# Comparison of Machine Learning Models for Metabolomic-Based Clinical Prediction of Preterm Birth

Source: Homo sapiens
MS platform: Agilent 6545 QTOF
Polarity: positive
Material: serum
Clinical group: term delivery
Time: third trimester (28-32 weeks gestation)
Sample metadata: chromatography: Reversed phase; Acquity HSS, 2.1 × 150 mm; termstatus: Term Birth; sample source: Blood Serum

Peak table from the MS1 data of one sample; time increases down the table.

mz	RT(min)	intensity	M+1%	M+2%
284.160	3.53	1.1e3	-	-
315.140	3.53	6.7e2	-	-
445.241	3.54	3.8e3	22	-
189.123	3.54	1.4e3	-	-
177.050	3.54	1.2e3	-	-
115.075	3.54	2.0e3	-	-
102.091	3.54	1.5e3	-	-
602.312	3.54	7.9e2	-	-
253.154	3.55	1.0e3	-	-
240.121	3.55	6.6e2	-	-
506.246	3.55	3.4e3	23	-
271.114	3.55	1.8e3	-	-
337.172	3.55	1.2e3	-	-
167.067	3.55	8.5e2	-	-
189.013	3.56	1.0e3	-	-
404.214	3.56	2.7e3	21	-
131.036	3.57	3.5e3	-	-
96.520	3.57	2.2e3	-	-
321.061	3.57	1.5e3	-	-
479.122	3.57	1.3e3	-	-
193.045	3.57	9.2e2	-	-
260.011	3.57	7.8e2	-	-
56.964	3.57	7.6e2	-	-
261.064	3.57	3.5e3	11	-
261.136	3.57	2.4e3	-	-
226.015	3.57	2.4e3	-	-
210.043	3.57	2.3e3	-	-
215.076	3.57	1.3e3	-	-
97.991	3.57	1.2e3	-	-
299.145	3.57	1.2e3	-	-
85.012	3.57	7.7e2	-	-
457.140	3.57	7.4e2	-	-
106.027	3.57	7.4e2	-	-
473.106	3.57	7.0e2	-	-
412.055	3.57	6.6e2	-	-
391.126	3.57	6.4e2	-	-
285.119	3.58	1.3e3	31	-
215.022	3.58	1.2e3	-	-
95.049	3.58	9.4e2	-	-
103.590	3.59	3.6e3	-	-
56.049	3.59	1.9e3	-	-
195.149	3.59	1.4e3	-	-
291.132	3.59	7.2e2	-	-
237.004	3.59	6.9e2	-	-
582.297	3.59	6.2e2	-	-
151.032	3.59	4.3e3	12	-
432.209	3.59	3.5e3	20	-
543.287	3.59	2.1e3	-	-
448.240	3.59	1.4e3	28	-
126.593	3.59	1.2e3	-	-
273.156	3.59	1.1e3	30	-
165.138	3.59	9.9e2	-	-
319.162	3.60	2.9e3	-	-
545.292	3.60	2.5e3	32	-
418.226	3.60	2.2e3	26	-
148.112	3.60	1.2e3	-	-
222.080	3.60	6.2e2	-	-
180.063	3.60	6.0e2	-	-
347.136	3.60	5.9e2	-	-
200.128	3.60	2.5e3	-	-
410.227	3.60	1.6e3	21	-
617.314	3.61	1.3e3	34	-
182.079	3.61	3.1e3	-	-
158.118	3.61	2.6e3	13	-
159.065	3.61	9.6e2	-	-
132.102	3.61	7.9e2	-	-
109.041	3.61	7.5e2	-	-
229.104	3.62	2.4e3	18	-
345.150	3.62	1.1e3	-	-
168.100	3.62	1.0e3	-	-
263.080	3.62	9.9e2	-	-
154.084	3.62	9.2e2	-	-
216.122	3.62	8.5e2	-	-
303.140	3.62	2.1e3	14	-
208.094	3.62	1.7e3	-	-
90.008	3.62	6.0e2	-	-
515.281	3.63	7.0e2	-	-
259.078	3.63	6.2e2	-	-
174.091	3.64	9.0e2	-	-
275.136	3.64	8.7e2	-	-
228.133	3.64	6.0e2	-	-
189.123	3.64	1.7e3	-	-
467.175	3.65	6.2e2	-	-
437.224	3.65	6.8e2	-	-
185.104	3.66	7.8e2	-	-
282.100	3.66	7.3e2	-	-
117.549	3.67	3.0e3	-	-
245.099	3.67	2.4e3	-	-
133.065	3.67	1.3e3	-	-
96.080	3.67	1.3e3	-	-
153.578	3.67	1.3e3	-	-
311.126	3.67	1.3e3	-	-
208.133	3.67	1.0e3	-	-
76.523	3.67	9.4e2	-	-
125.536	3.67	9.0e2	-	-
97.538	3.67	7.3e2	-	-
357.210	3.67	6.0e2	-	-
198.083	3.67	2.9e3	20	-
171.099	3.67	8.8e2	-	-
239.070	3.67	6.5e2	-	-
106.041	3.67	6.2e2	-	-
214.016	3.67	6.0e2	-	-
290.090	3.67	5.9e2	-	-
124.007	3.68	7.0e2	-	-
234.109	3.69	1.4e3	-	-
219.083	3.69	7.7e2	-	-
172.096	3.69	6.1e2	-	-
253.104	3.69	2.0e3	-	-
413.214	3.69	1.3e3	-	-
256.154	3.69	9.9e2	-	-
184.097	3.70	1.8e3	-	-
158.096	3.70	1.4e3	-	-
155.154	3.70	6.2e2	-	-
255.169	3.70	2.8e3	15	-
283.165	3.70	1.3e3	-	-
344.156	3.70	8.7e2	-	-
531.313	3.70	6.4e2	-	-
161.065	3.72	7.5e2	-	-
300.200	3.72	7.4e2	-	-
259.114	3.72	4.0e3	11	-
136.046	3.72	1.9e3	-	-
167.077	3.72	1.0e3	-	-
151.059	3.72	9.9e2	-	-
216.606	3.72	9.4e2	-	-
112.076	3.72	8.5e2	-	-
109.516	3.72	8.2e2	-	-
238.104	3.72	7.3e2	-	-
146.565	3.72	5.9e2	-	-
230.106	3.73	4.6e3	22	-
160.064	3.73	4.3e3	21	-
81.017	3.73	4.1e3	-	-
110.536	3.73	2.4e3	-	-
209.137	3.73	1.6e3	-	-
142.555	3.73	1.2e3	-	-
137.559	3.73	1.1e3	-	-
300.146	3.73	9.3e2	-	-
122.546	3.73	8.7e2	-	-
131.551	3.73	7.9e2	-	-
281.174	3.73	7.8e2	-	-
107.966	3.73	6.8e2	-	-
130.030	3.73	2.4e3	-	-
206.088	3.73	2.3e3	22	-
102.032	3.73	2.1e3	-	-
114.055	3.73	1.1e3	-	-
127.041	3.73	1.0e3	-	-
365.125	3.73	7.2e2	-	-
188.563	3.73	6.9e2	-	-
317.090	3.73	6.5e2	-	-
91.054	3.73	5.9e2	-	-
169.086	3.74	1.9e3	-	-
249.070	3.74	1.8e3	-	-
242.033	3.74	1.4e3	-	-
187.096	3.74	1.3e3	-	-
192.072	3.74	9.4e2	-	-
243.054	3.74	7.9e2	-	-
90.022	3.74	7.4e2	-	-
99.080	3.75	1.2e3	-	-
151.077	3.75	1.0e3	-	-
200.090	3.75	9.3e2	-	-
335.157	3.75	6.4e2	-	-
383.136	3.75	6.0e2	-	-
193.094	3.75	1.5e3	-	-
653.361	3.75	1.4e3	-	-
240.120	3.75	1.1e3	-	-
252.133	3.76	2.1e3	-	-
226.112	3.76	2.0e3	-	-
249.156	3.76	1.9e3	-	-
159.112	3.77	4.3e3	8	-
207.063	3.77	1.9e3	-	-
129.102	3.78	2.1e3	-	-
330.178	3.78	1.7e3	26	-
365.175	3.78	6.2e2	-	-
233.125	3.78	3.6e3	12	-
319.134	3.78	2.5e3	-	-
140.107	3.78	1.7e3	-	-
155.107	3.79	2.1e3	-	-
283.165	3.79	1.2e3	-	-
359.166	3.79	1.2e3	-	-
446.225	3.79	6.3e2	-	-
239.138	3.79	6.1e2	-	-
190.084	3.80	2.1e3	-	-
254.136	3.80	7.0e2	-	-
318.177	3.80	5.9e2	-	-
133.538	3.80	9.6e2	-	-
239.088	3.81	2.2e3	-	-
142.976	3.81	8.3e2	-	-
388.182	3.81	6.5e2	-	-
178.083	3.82	3.1e3	-	-
171.112	3.82	2.9e3	-	-
193.084	3.82	2.9e3	-	-
271.114	3.82	2.1e3	-	-
144.102	3.82	1.6e3	-	-
125.107	3.82	1.3e3	-	-
556.308	3.82	9.7e2	-	-
464.235	3.82	9.3e2	45	-
617.313	3.82	9.2e2	38	-
501.266	3.82	8.2e2	-	-
432.208	3.82	7.9e2	-	-
448.240	3.82	1.3e3	25	-
315.147	3.82	1.1e3	51	-
